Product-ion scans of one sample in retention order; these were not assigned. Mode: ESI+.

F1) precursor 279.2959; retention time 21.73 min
[149.118,239]
[167.054,40]
[201.132,172]
[205.091,142]
[219.156,999]

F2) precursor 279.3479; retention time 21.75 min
[149.123,500]
[201.100,254]
[205.111,344]
[219.124,999]

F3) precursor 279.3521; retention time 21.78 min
[149.090,454]
[201.178,94]
[205.139,391]
[219.121,999]
[219.248,79]
[261.273,64]

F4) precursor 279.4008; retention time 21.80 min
[149.085,330]
[201.086,210]
[205.107,152]
[219.138,999]
[258.179,45]

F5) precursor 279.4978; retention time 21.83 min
[149.091,307]
[201.164,90]
[205.147,132]
[219.120,999]

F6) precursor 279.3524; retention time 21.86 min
[149.121,380]
[201.152,248]
[205.120,241]
[219.117,999]

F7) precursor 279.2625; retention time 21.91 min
[149.129,710]
[150.117,78]
[201.180,140]
[205.101,187]
[215.179,44]
[219.133,999]
[256.117,44]
[261.319,106]

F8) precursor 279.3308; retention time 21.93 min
[149.113,513]
[201.156,239]
[205.074,125]
[219.095,999]

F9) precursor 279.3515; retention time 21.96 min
[149.113,526]
[201.181,119]
[205.104,81]
[219.116,999]
[229.242,44]
[243.149,68]

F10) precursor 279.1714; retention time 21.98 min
[149.124,303]
[201.125,162]
[205.088,109]
[219.093,999]

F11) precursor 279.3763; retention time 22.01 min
[149.121,420]
[201.111,74]
[205.113,217]
[219.110,999]

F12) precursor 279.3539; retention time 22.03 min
[149.122,519]
[201.115,71]
[205.174,160]
[219.100,999]
[233.117,56]

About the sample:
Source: Chlosyne lacinia
Sample: method: positive mode, ion trap; extract: methanol:water 7:3; material: feces
Dataset: C.lacinia e T. diversifolia
Keywords: LC-MS, Chlosyne lacinia, Tithonia diversifolia
